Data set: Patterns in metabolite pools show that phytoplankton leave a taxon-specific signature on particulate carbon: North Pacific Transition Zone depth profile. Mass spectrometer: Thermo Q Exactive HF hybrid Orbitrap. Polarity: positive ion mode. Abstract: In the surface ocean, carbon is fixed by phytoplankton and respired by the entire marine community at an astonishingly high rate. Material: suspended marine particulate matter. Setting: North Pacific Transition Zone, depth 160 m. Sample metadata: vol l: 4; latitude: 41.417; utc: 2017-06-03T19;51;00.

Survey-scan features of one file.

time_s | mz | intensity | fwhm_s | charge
225 | 251.985 | 4.4e4 | 114 | -
225 | 406.222 | 3.7e4 | 7 | -
226 | 139.050 | 2.4e5 | 31 | -
226 | 311.020 | 4.5e4 | 115 | -
226 | 201.113 | 3.9e4 | 36 | -
226 | 243.593 | 3.6e4 | 35 | -
226 | 294.097 | 3.5e4 | 42 | -
227 | 315.301 | 1.7e5 | 19 | 1
227 | 339.621 | 4.6e4 | 22 | -
228 | 93.045 | 5.1e4 | 67 | -
228 | 106.053 | 3.5e4 | 50 | -
230 | 164.101 | 8.6e4 | 13 | -
232 | 112.059 | 3.4e4 | 28 | -
234 | 226.108 | 3.5e4 | 41 | -
236 | 117.102 | 8.0e4 | 7 | -
236 | 107.049 | 3.7e4 | 30 | -
236 | 165.008 | 3.6e4 | 9 | -
237 | 446.169 | 6.8e4 | 67 | -
237 | 329.622 | 4.9e4 | 98 | -
238 | 143.154 | 4.1e4 | 105 | -
241 | 172.091 | 9.6e4 | 13 | -
244 | 249.185 | 4.6e4 | 128 | -
245 | 64.065 | 3.6e4 | 13 | -
246 | 213.094 | 1.2e5 | 8 | -
246 | 209.103 | 3.5e4 | 52 | -
247 | 98.080 | 3.4e4 | 30 | -
249 | 323.175 | 3.5e4 | 48 | -
251 | 115.087 | 6.6e4 | 25 | -
252 | 120.102 | 9.8e4 | 9 | -
252 | 85.040 | 8.5e4 | 19 | -
254 | 177.132 | 4.5e4 | 19 | -
254 | 328.202 | 3.8e4 | 60 | -
254 | 262.144 | 3.5e4 | 14 | -
255 | 284.197 | 3.6e4 | 12 | -
258 | 124.039 | 1.1e5 | 40 | -
258 | 294.097 | 3.7e4 | 40 | -
258 | 383.153 | 1.8e5 | 23 | 1
258 | 313.996 | 6.0e4 | 245 | -
258 | 146.093 | 5.1e4 | 24 | -
258 | 154.061 | 3.9e4 | 67 | -
258 | 218.129 | 3.7e4 | 62 | -
263 | 271.137 | 4.7e4 | 26 | -
263 | 208.108 | 4.3e4 | 117 | -
264 | 187.097 | 3.6e4 | 60 | -
265 | 230.103 | 3.4e4 | 21 | -
266 | 111.075 | 3.4e4 | 45 | -
269 | 479.192 | 7.4e4 | 22 | -
269 | 112.062 | 3.4e4 | 21 | -
270 | 214.065 | 1.1e5 | 50 | -
276 | 484.177 | 8.0e4 | 19 | -
276 | 141.047 | 5.5e4 | 27 | -
276 | 399.395 | 3.8e4 | 55 | -
277 | 85.051 | 4.3e4 | 17 | -
277 | 144.077 | 3.9e4 | 64 | -
277 | 353.353 | 3.6e4 | 52 | -
279 | 285.030 | 8.9e4 | 195 | -
279 | 445.153 | 5.4e4 | 7 | -
279 | 114.055 | 4.1e4 | 106 | -
279 | 170.092 | 4.1e4 | 137 | -
279 | 160.087 | 4.0e4 | 24 | -
279 | 150.085 | 3.8e4 | 35 | -
279 | 289.121 | 3.7e4 | 20 | -
279 | 95.086 | 3.6e4 | 67 | -
279 | 177.055 | 3.5e4 | 22 | -
280 | 164.093 | 4.1e4 | 104 | -
280 | 100.051 | 3.7e4 | 84 | -
281 | 147.931 | 4.0e4 | 86 | -
281 | 115.095 | 3.4e4 | 23 | -
284 | 284.197 | 3.4e4 | 23 | -
285 | 399.911 | 1.4e5 | 94 | -
285 | 133.105 | 5.1e4 | 150 | -
286 | 299.160 | 3.8e4 | 47 | -
286 | 191.129 | 3.7e4 | 69 | -
287 | 347.150 | 5.8e4 | 16 | -
289 | 226.108 | 3.6e4 | 45 | -
289 | 422.184 | 3.5e4 | 88 | -
290 | 397.912 | 1.7e5 | 94 | -
290 | 137.059 | 5.6e4 | 14 | -
290 | 258.108 | 3.8e4 | 17 | -
290 | 152.071 | 3.7e4 | 54 | -
290 | 435.167 | 3.6e4 | 26 | -
291 | 137.065 | 1.4e5 | 16 | -
291 | 257.164 | 7.5e4 | 394 | -
291 | 104.107 | 4.1e4 | 94 | -
291 | 214.127 | 3.9e4 | 100 | -
291 | 165.139 | 3.6e4 | 50 | -
292 | 446.153 | 3.5e4 | 24 | -
292 | 226.180 | 3.4e4 | 46 | -
292 | 183.113 | 3.4e4 | 50 | -
292 | 198.079 | 8.0e4 | 16 | -
292 | 353.352 | 4.0e4 | 22 | -
292 | 176.093 | 3.5e4 | 49 | -
293 | 241.004 | 3.4e4 | 109 | -
294 | 238.118 | 4.1e4 | 57 | -
295 | 193.144 | 4.2e4 | 225 | -
297 | 115.557 | 4.2e4 | 52 | -
297 | 240.123 | 3.6e4 | 36 | -
297 | 148.039 | 3.4e4 | 35 | -
298 | 142.052 | 4.2e4 | 120 | -
298 | 243.593 | 3.9e4 | 38 | -
